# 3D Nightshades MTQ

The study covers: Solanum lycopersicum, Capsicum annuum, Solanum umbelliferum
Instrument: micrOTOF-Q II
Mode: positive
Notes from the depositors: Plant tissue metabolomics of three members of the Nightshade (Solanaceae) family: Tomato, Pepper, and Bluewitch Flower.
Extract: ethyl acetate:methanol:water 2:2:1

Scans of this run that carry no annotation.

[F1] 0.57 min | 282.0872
161.0291 1000
143.0156 647
173.0271 363
155.0169 281
153.0437 275
97.0264 261
145.0296 258
185.0265 227
263.0574 185
221.0443 180
163.0364 168
157.0345 146
132.0230 112
159.0221 110
186.0381 110
162.0296 108
169.0252 108
215.0393 107

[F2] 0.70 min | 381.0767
203.0501 1000
204.0533 237
143.0146 176
131.0203 139
191.0410 125
155.0263 111
161.0264 93
243.0206 91
182.0350 84
381.0814 83
125.0274 76
138.0272 76
149.0398 76
167.0199 76
293.0623 76
185.0701 74
113.0099 67
120.0389 67

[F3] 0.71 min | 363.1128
203.0465 1000
263.0624 438
161.0287 348
143.0186 258
245.0480 245
275.0582 243
185.0288 227
205.0424 213
155.0210 207
162.0399 190
183.0466 184
144.0191 164
233.0587 161
264.0680 161
173.0329 149
142.0346 143
99.0410 131
127.0358 131

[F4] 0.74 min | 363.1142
203.0465 1000
263.0582 904
161.0266 528
143.0161 430
245.0525 341
233.0473 252
191.0374 223
275.0553 200
162.0440 196
127.0371 178
183.0469 158
264.0661 156
205.0381 154
246.0513 154
167.0179 131
155.0188 127
122.0218 125
204.0398 122

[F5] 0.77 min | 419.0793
239.0159 1000
257.0275 782
143.0171 676
161.0280 660
203.0385 495
263.0567 452
162.0306 369
241.0153 369
173.0286 367
240.0171 244
163.0309 216
275.0499 196
197.0054 183
144.0182 178
185.0254 163
155.0185 150
180.9870 135
180.0053 133

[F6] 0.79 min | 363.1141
203.0463 1000
263.0598 554
161.0262 462
143.0187 404
245.0479 385
264.0613 291
185.0325 272
155.0147 235
173.0227 211
147.0374 168
127.0351 166
163.0349 156
265.0642 150
215.0382 134
183.0474 132
275.0606 131
221.0441 125
233.0518 120

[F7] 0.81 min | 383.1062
203.0503 1000
188.0697 149
161.0284 112
131.0161 103
143.0206 92
204.0528 87
146.0602 83
137.0196 74
171.0479 56
138.0213 55
285.0258 42
289.9980 37
162.0301 35
205.0374 35
166.9978 32
173.0312 32
215.0422 32
335.9337 30

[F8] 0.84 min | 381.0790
203.0514 1000
143.0180 245
188.0667 160
158.9902 132
145.0087 126
191.0450 125
144.0852 113
149.0317 113
146.0597 110
173.0262 110
194.0259 108
156.0393 97
131.0154 93
137.0121 84
150.0216 80
239.0768 80
147.0307 78
305.0440 74

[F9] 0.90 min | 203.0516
118.0656 1000
146.0593 576
143.0710 379
144.0799 375
142.0642 193
117.0645 166
115.0548 157
170.0575 156
130.0628 146
132.0808 115
91.0542 93
139.0567 55
155.0579 53
103.0582 51
131.0676 47
160.0933 46
159.0867 45
151.0305 44

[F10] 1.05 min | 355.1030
163.0378 1000
135.0397 260
145.0254 164
164.0434 139
136.0439 77
107.0486 72
89.0352 66
117.0313 64
177.0524 38
146.0312 36
257.0865 33

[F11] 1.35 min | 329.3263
329.3264 1000
112.1122 873
255.2437 706
184.1673 565
312.2988 367
129.1373 277
238.2110 121
256.2518 114
127.1130 110
113.1137 104
130.1200 100
212.2004 80
109.0977 71
327.3166 69
185.1781 68
119.0211 59
311.3097 59
261.1088 56

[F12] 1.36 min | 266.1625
123.0428 1000
222.1138 399
112.1088 206
129.1358 123
145.0276 85
120.0831 77
165.0524 65
137.0618 63
223.1157 59
135.0384 55
124.0483 49
183.0681 41
113.1086 40
162.9803 39
218.1193 36

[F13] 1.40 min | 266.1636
123.0436 1000
222.1119 441
112.1122 265
124.0466 74
165.0545 47
137.0573 47
129.1382 45
223.1151 43

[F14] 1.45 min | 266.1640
123.0433 1000
222.1111 566
112.1114 229
223.1168 61
165.0511 44
124.0457 40
105.0347 32
129.1389 32

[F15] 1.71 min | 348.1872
222.1116 1000
123.0436 691
293.1826 628
294.1884 165
223.1127 142
112.1119 132
124.0459 128
137.0582 87
165.0548 73
207.0627 58
295.1882 55
163.0319 50
243.0660 50
345.1410 50
175.0818 47
120.0778 46
276.1525 39
125.0627 38

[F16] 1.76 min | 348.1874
222.1116 1000
123.0426 600
293.1840 460
223.1149 87
294.1882 84
165.0545 64
310.2159 47
163.0362 35
129.1380 31

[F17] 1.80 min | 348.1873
222.1118 1000
123.0438 734
293.1834 576
294.1839 162
223.1099 100
112.1103 96
165.0546 89
124.0476 85
129.1368 63
221.1226 40
137.0608 39
310.2234 37

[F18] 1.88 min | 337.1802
207.0620 1000
175.0348 672
147.0452 390
337.1838 313
120.0551 218
145.0239 197
177.0565 197
119.0502 189
277.1503 131
122.0568 116
112.1077 109
176.0387 107
208.0716 105
204.0480 96
258.0995 96
239.0966 75
241.1017 73
156.0700 71

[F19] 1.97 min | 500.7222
222.1127 1000
463.2032 500
293.1846 445
463.7066 301
123.0440 281
376.1737 255
179.0126 161
376.6771 127
266.1638 114
464.2078 111
436.2044 108
130.0496 92
223.1151 85
436.7064 77
165.0539 61
349.1583 59
390.1666 57
254.0837 55

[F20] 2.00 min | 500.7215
463.2043 1000
222.1109 703
293.1833 656
376.1740 567
463.7083 516
311.1270 464
123.0430 457
137.0605 434
294.1548 401
279.0993 398
376.6794 351
163.0386 333
254.0842 326
323.1296 250
291.1051 216
349.1625 196
310.2127 189
278.0799 186

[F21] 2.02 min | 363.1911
222.1111 1000
293.1842 536
153.0534 342
123.0440 315
193.0484 215
252.1190 182
137.0575 122
294.1895 116
129.1378 114
163.0365 88
323.1963 71
273.1540 68
112.1140 61
223.1156 59
100.0752 56
165.0543 54
324.1911 54
117.0338 39

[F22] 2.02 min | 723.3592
222.1113 1000
293.1837 452
723.3582 304
531.3161 255
252.1242 218
689.3140 155
193.0470 108
223.1159 91
153.0542 86
294.1876 75
532.3207 63
250.1085 57
123.0438 54
221.1258 54
323.1934 51
129.1364 49
691.3290 47
165.0545 41

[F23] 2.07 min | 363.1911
222.1131 1000
293.1851 648
153.0542 540
123.0444 515
193.0491 236
223.1136 194
252.1180 136
294.1847 133
165.0524 112
178.0277 105
112.1156 99
155.1151 95
135.0808 76
221.1284 66
194.0626 62
150.0284 56
324.1910 56
124.0468 52

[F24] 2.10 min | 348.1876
222.1119 1000
123.0435 799
293.1842 624
294.1872 126
223.1149 109
165.0547 74
112.1122 67
346.2569 61
124.0452 42
129.1362 39
137.0589 36
224.1140 34
328.2512 33

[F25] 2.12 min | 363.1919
222.1115 1000
293.1847 581
123.0429 402
153.0528 330
193.0501 271
178.0237 192
252.1221 175
165.0536 149
135.0774 114
150.0280 106
323.1949 100
112.1104 90
223.1168 75
294.1863 61
129.1333 52
137.0610 49
224.1118 46
100.0711 42

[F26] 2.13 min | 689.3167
222.1120 1000
689.3171 791
293.1843 360
455.2136 142
220.0964 92
529.3016 88
165.0558 80
291.1621 69
163.0387 65
661.3167 61
531.3162 58
112.1128 50
221.1253 49
263.1822 48
123.0418 45
303.0491 44
672.3112 42
402.1598 36

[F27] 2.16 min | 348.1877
222.1118 1000
123.0442 875
293.1840 522
223.1143 111
294.1880 92
165.0538 82
124.0463 69
112.1113 41
129.1384 40
137.0600 33

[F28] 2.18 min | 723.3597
222.1122 1000
723.3590 503
293.1841 358
531.3139 264
252.1210 145
193.0476 132
250.1060 99
223.1148 97
294.1877 78
532.3207 77
165.0537 62
321.1800 61
123.0436 58
155.1162 58
557.2934 55
323.1947 51
287.0543 42
291.1694 37

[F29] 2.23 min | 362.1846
222.1118 1000
293.1843 804
123.0432 471
193.0471 321
153.0531 266
294.1901 158
150.0328 152
178.0254 134
252.1186 131
165.0526 122
223.1067 122
323.1913 117
112.1087 112
147.0405 65
194.0516 65
163.0403 61
166.0604 43
323.1019 43

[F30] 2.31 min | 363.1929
222.1119 1000
123.0441 497
293.1870 482
153.0540 479
193.0518 212
252.1213 168
323.1968 162
223.1149 159
294.1894 156
112.1139 109
178.0263 79
165.0539 66
154.0558 48
137.0564 46
100.0754 37
124.0479 37
150.0340 33
221.1310 30
